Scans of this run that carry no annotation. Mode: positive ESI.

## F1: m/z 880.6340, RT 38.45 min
|m/z|Int.|
|:-:|:-:|
|227.1662|100.0|
|283.2678|22.2|
|863.8188|15.0|
|863.1757|9.0|
|793.7350|5.2|

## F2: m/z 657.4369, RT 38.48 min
|m/z|Int.|
|:-:|:-:|
|639.5922|100.0|
|640.3669|62.1|
|537.6036|48.5|
|597.3710|47.4|
|599.5034|38.3|
|638.7576|31.3|
|601.4089|28.9|
|598.5057|27.0|
|581.5431|26.2|
|625.5737|24.2|
|555.5145|23.5|
|621.4958|22.5|
|583.4653|21.7|
|648.7720|21.6|
|309.1440|17.9|
|580.4693|16.5|
|569.5809|16.5|
|341.2360|14.6|
|467.2630|14.3|
|509.4381|14.0|
|559.5410|13.6|
|517.4467|13.5|
|529.4035|12.8|
|631.9811|12.1|
|557.5026|11.7|
|497.2804|11.6|
|357.2619|11.0|
|359.1476|10.9|
|565.7808|10.4|
|613.6546|10.3|
|573.3666|10.1|
|610.5746|10.0|
|331.1646|9.5|
|409.2841|9.3|
|415.3524|9.3|
|611.4952|9.2|

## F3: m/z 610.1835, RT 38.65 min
|m/z|Int.|
|:-:|:-:|
|356.0691|100.0|
|355.0685|68.2|
|221.0834|27.2|
|285.0086|25.0|
|149.0442|20.0|
|286.0088|19.5|
|299.0608|17.8|
|239.0939|16.6|
|300.0610|15.0|
|222.0838|14.3|
|281.0500|11.5|
|401.9836|10.8|
|282.0508|9.8|
|240.0945|9.4|
|416.0351|9.3|
|419.9944|6.9|
|400.9834|5.8|
|167.0547|5.5|
|415.0355|5.5|
|345.9751|4.2|
|150.0435|4.2|

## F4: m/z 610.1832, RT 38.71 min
|m/z|Int.|
|:-:|:-:|
|355.0687|100.0|
|285.0088|26.6|
|221.0835|25.2|
|299.0609|22.3|
|149.0444|16.6|
|239.0941|16.4|
|281.0504|12.2|
|400.9835|10.3|
|415.0352|9.9|
|418.9941|7.3|
|167.0549|4.4|
|344.9755|4.4|

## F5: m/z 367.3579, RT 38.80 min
|m/z|Int.|
|:-:|:-:|
|349.3872|100.0|
|331.3080|26.9|
|321.2185|10.5|
|311.3205|9.9|
|309.2881|8.6|
|191.1421|8.1|
|241.2915|7.2|
|123.0400|6.9|
|283.2531|6.9|
|255.2598|6.2|
|149.1156|6.1|
|339.3417|5.8|
|307.2238|5.2|
|151.1365|5.1|
|325.3116|5.0|
|111.0722|5.0|
|109.1285|4.9|
|125.0513|4.8|
|293.2859|4.6|
|251.2998|4.2|

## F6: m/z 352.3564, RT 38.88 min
|m/z|Int.|
|:-:|:-:|
|334.3277|100.0|
|282.2618|19.5|
|310.3849|17.0|
|335.3391|16.0|
|268.3279|14.5|
|240.2858|14.2|
|212.2187|11.5|
|316.3390|7.4|
|184.1828|7.0|
|198.2355|6.8|
|324.3506|6.4|
|265.2246|6.3|
|266.3143|6.2|
|292.2275|5.7|
|294.3293|4.6|
|139.1677|4.5|
|317.1832|4.5|
|125.1355|4.4|
|97.0592|4.3|
|123.1241|4.3|
|250.2960|4.1|

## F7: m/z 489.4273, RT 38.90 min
|m/z|Int.|
|:-:|:-:|
|433.3462|100.0|
|471.4961|75.1|
|472.5175|25.5|
|432.4448|20.8|
|431.4777|12.8|
|377.2617|12.4|
|445.4363|7.1|
|481.1370|6.4|
|429.4846|6.3|
|328.3672|6.2|
|415.3889|5.4|
|375.7974|4.7|
|401.1411|4.6|
|453.5567|4.5|
|427.4547|4.5|
|413.3466|4.3|

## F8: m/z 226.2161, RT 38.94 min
|m/z|Int.|
|:-:|:-:|
|167.1562|100.0|
|166.1029|43.8|
|208.2619|42.3|
|100.1294|21.9|
|141.1732|10.3|
|168.1080|6.9|
|155.1874|6.6|
|122.1311|4.2|

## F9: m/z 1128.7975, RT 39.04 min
|m/z|Int.|
|:-:|:-:|
|255.1930|100.0|
|1112.0367|28.2|
|227.1884|14.7|
|387.3655|4.5|

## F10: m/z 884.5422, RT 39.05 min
|m/z|Int.|
|:-:|:-:|
|227.1996|100.0|
|797.4998|38.1|
|184.0727|34.1|
|283.2629|20.3|
|171.1382|10.2|
|199.1687|6.8|
|355.3462|5.2|
|276.1069|4.9|
|777.7820|4.8|
|145.9575|4.8|
|553.0778|4.7|
|611.2369|4.6|
|213.0589|4.4|
|181.0030|4.4|

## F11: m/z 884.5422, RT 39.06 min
|m/z|Int.|
|:-:|:-:|
|866.8322|100.0|
|797.7178|84.7|
|227.2617|37.8|
|798.7181|32.6|
|867.8458|25.4|
|624.6218|22.3|
|853.0813|21.5|
|799.6248|21.1|
|701.5015|19.0|
|826.8108|18.0|
|849.6486|16.2|
|796.6815|13.9|
|658.6305|13.3|
|602.2307|13.2|
|824.9572|12.6|
|782.5773|12.1|
|600.4454|11.8|
|734.6478|11.6|
|855.5248|11.2|
|739.9059|10.0|
|846.6163|9.9|
|628.6472|9.9|
|684.0599|9.6|
|666.1864|8.9|
|698.6622|8.6|
|489.1759|8.3|
|630.6398|8.2|
|717.2340|8.2|
|722.9279|8.1|
|703.6576|7.8|
|606.6739|7.6|
|737.6400|7.6|
|765.5165|7.1|
|446.4609|7.1|
|827.7985|7.1|
|838.5636|6.9|

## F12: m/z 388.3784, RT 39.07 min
|m/z|Int.|
|:-:|:-:|
|370.3097|100.0|
|296.3302|8.3|
|91.0542|6.9|
|201.1270|6.2|
|202.1300|5.5|
|133.0859|4.5|

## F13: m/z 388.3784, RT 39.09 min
|m/z|Int.|
|:-:|:-:|
|371.2824|100.0|
|370.3369|55.1|
|143.1403|20.7|
|125.0455|9.1|
|353.3827|5.2|

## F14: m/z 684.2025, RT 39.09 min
|m/z|Int.|
|:-:|:-:|
|359.0274|100.0|
|355.0686|63.5|
|341.0166|54.6|
|429.0871|37.8|
|221.0834|31.8|
|149.0443|29.6|
|225.0419|28.3|
|239.0941|23.2|
|285.0088|20.8|
|299.0607|19.4|
|281.0502|10.4|
|400.9829|8.5|
|167.0549|7.6|
|475.0005|6.5|
|418.9933|6.5|
|223.0623|5.9|

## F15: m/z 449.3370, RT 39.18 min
|m/z|Int.|
|:-:|:-:|
|431.3963|100.0|
|419.4376|49.2|
|389.3921|13.4|
|371.2073|11.2|
|413.4513|7.9|
|432.2214|7.2|
|391.4339|7.1|
|433.0938|4.9|
|393.2940|4.8|
|417.4711|4.5|
|403.4913|4.2|
|405.4260|4.1|

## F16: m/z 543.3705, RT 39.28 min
|m/z|Int.|
|:-:|:-:|
|525.4873|100.0|
|526.3671|43.1|
|487.4403|35.3|
|485.3637|21.7|
|524.8470|19.7|
|508.5502|15.1|
|483.4401|11.4|
|527.2714|10.5|
|500.4950|9.8|
|511.3593|9.4|
|497.6775|8.7|
|458.2967|7.9|
|507.5215|7.9|
|455.4489|7.5|
|496.1380|7.3|
|498.7452|6.6|
|469.4450|6.6|
|535.2566|6.5|
|509.9414|6.1|
|490.3710|6.0|
|486.5908|5.5|
|446.6974|5.2|
|341.4190|5.1|
|516.9150|4.3|
|389.3772|4.0|

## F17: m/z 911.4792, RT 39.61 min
|m/z|Int.|
|:-:|:-:|
|509.2020|100.0|
|911.4765|80.1|
|527.2122|64.7|
|124.9371|24.2|
|583.2376|11.0|
|198.9734|10.7|
|176.9916|9.9|
|373.2097|9.8|
|142.9476|9.4|
|171.1373|4.7|

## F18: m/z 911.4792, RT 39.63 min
|m/z|Int.|
|:-:|:-:|
|509.2589|100.0|
|510.2550|23.3|
|893.6418|4.1|

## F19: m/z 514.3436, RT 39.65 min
|m/z|Int.|
|:-:|:-:|
|458.3353|100.0|
|402.2531|17.5|
|497.4864|5.3|

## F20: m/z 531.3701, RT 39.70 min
|m/z|Int.|
|:-:|:-:|
|513.5516|100.0|
|475.4933|69.7|
|473.4742|27.9|
|514.4818|22.8|
|487.4378|21.3|
|457.4272|19.9|
|486.4980|19.6|
|512.7367|17.7|
|221.2343|17.0|
|471.4885|15.4|
|485.5302|12.5|
|488.4175|11.0|
|325.1736|9.9|
|496.2909|9.8|
|474.5285|9.4|
|495.4215|8.9|
|377.3859|8.1|
|499.5672|8.1|
|443.4243|7.8|
|399.2079|7.5|
|453.3995|7.4|
|222.2139|7.0|
|313.2499|6.8|
|522.7307|6.8|
|489.4595|5.8|
|357.4380|5.6|
|401.3510|5.5|
|413.4213|5.3|
|209.2129|5.1|
|459.4413|4.9|
|447.3545|4.8|
|455.3915|4.5|
|451.2181|4.5|
|468.4264|4.3|

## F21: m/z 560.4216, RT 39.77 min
|m/z|Int.|
|:-:|:-:|
|542.5529|100.0|
|473.3853|62.3|
|543.5227|58.8|
|541.5228|29.6|
|504.3672|24.4|
|525.4636|21.5|
|502.5205|21.3|
|528.5983|13.3|
|501.3931|12.8|
|498.3313|12.6|
|503.3453|11.2|
|442.2110|10.8|
|500.4548|10.3|
|507.5734|10.2|
|441.2987|10.1|
|524.4240|9.9|
|486.4781|9.3|
|515.3619|8.8|
|474.9959|8.3|
|413.1125|7.4|
|517.3890|6.6|
|497.4793|6.5|
|523.4974|6.3|
|341.0120|5.8|
|516.4070|5.3|
|447.4672|5.0|
|455.4036|4.4|
|222.1077|4.3|
|466.3408|4.2|
|277.3231|4.1|
|430.2393|4.1|

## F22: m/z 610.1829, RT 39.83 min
|m/z|Int.|
|:-:|:-:|
|355.0686|100.0|
|285.0088|27.6|
|221.0835|26.2|
|299.0608|20.8|
|149.0443|16.2|
|239.0940|15.6|
|281.0503|13.8|
|415.0350|10.1|
|400.9832|9.8|
|418.9939|7.5|
|167.0550|4.5|
|344.9752|4.5|

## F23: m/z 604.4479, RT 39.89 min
|m/z|Int.|
|:-:|:-:|
|586.6635|100.0|
|132.0790|90.2|
|587.6429|70.0|
|519.3285|27.2|
|585.9823|25.5|
|546.7112|17.9|
|492.5149|16.7|
|543.8452|14.0|
|569.5817|13.9|
|562.4546|13.3|
|557.6225|11.8|
|568.4533|11.8|
|571.5743|11.4|
|380.2720|11.3|
|572.6393|10.4|
|530.5607|10.3|
|500.1646|9.2|
|545.5604|8.6|
|516.5555|8.5|
|542.5170|8.3|
|576.7818|7.9|
|532.2549|7.5|
|447.3718|7.4|
|502.5982|7.4|
|473.5058|7.3|
|517.5208|7.3|
|544.7040|7.2|
|280.3016|6.9|
|561.8204|6.7|
|430.8050|6.3|
|168.0947|6.2|
|560.5814|5.9|
|503.4297|5.7|
|463.5632|5.6|
|413.3254|5.5|
|477.2783|5.5|

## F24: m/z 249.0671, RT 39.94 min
|m/z|Int.|
|:-:|:-:|
|132.0840|100.0|
|249.0661|69.0|
|231.2087|20.8|

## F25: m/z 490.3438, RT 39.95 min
|m/z|Int.|
|:-:|:-:|
|336.3630|100.0|
|361.1844|41.3|
|249.0581|28.3|
|94.9871|27.5|
|244.0645|20.6|

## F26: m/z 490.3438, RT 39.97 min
|m/z|Int.|
|:-:|:-:|
|473.4785|100.0|
|336.4185|29.3|
|455.4387|27.0|
|434.3654|17.4|
|454.4322|16.3|
|430.4924|15.2|
|431.4702|15.1|
|433.4667|15.0|
|402.1660|11.7|
|432.2985|10.8|
|447.3762|10.0|
|458.4603|9.5|
|417.4754|9.5|
|406.3078|8.8|
|350.3882|8.3|
|405.3026|8.1|
|471.3984|8.1|
|359.3170|8.0|
|445.4647|7.5|
|413.4112|7.1|
|220.1771|7.1|
|401.0088|6.9|
|404.4963|6.6|
|233.2742|6.4|
|332.7172|6.2|
|420.4330|6.2|
|410.3546|6.1|
|392.4470|6.0|
|390.3646|6.0|
|373.2800|5.9|
|484.7026|5.9|
|456.6825|5.7|
|482.0416|5.7|
|347.3514|5.6|
|444.4757|5.5|
|428.3879|5.2|

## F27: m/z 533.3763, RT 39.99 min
|m/z|Int.|
|:-:|:-:|
|474.3862|100.0|
|473.4589|79.9|
|515.4968|49.4|
|475.5002|13.7|
|459.4785|10.1|
|516.3145|8.4|
|514.6703|6.4|
|501.5494|4.4|

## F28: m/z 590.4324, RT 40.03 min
|m/z|Int.|
|:-:|:-:|
|573.4431|100.0|
|572.6230|19.4|
|571.9397|8.8|
|478.5378|6.4|
|530.5690|5.6|
|532.5140|5.5|
|505.0804|5.4|
|545.7419|4.7|
|534.4998|4.6|
|580.9535|4.6|
|514.5292|4.5|
|554.4224|4.1|

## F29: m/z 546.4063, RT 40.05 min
|m/z|Int.|
|:-:|:-:|
|473.4040|100.0|
|529.4655|59.2|
|490.3768|38.2|
|528.5432|28.8|
|527.6308|9.7|
|489.4860|8.2|
|308.3390|8.2|
|476.4518|7.9|
|420.3785|7.2|
|486.5892|6.2|
|474.4176|5.8|
|487.5404|5.7|
|472.4449|5.6|
|511.3949|5.2|
|514.5754|5.0|
|488.4967|5.0|
|510.7225|4.8|
|461.2629|4.3|
|417.3828|4.3|

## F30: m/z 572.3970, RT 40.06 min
|m/z|Int.|
|:-:|:-:|
|514.3425|100.0|
|458.2803|14.7|
|100.1118|10.9|

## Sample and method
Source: Homo sapiens
MS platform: LTQ Orbitrap Velos
Method: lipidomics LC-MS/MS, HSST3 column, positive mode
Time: 36 h
Material: primary lung fibroblasts
Treatment: icMERS-CoV infection
Dataset: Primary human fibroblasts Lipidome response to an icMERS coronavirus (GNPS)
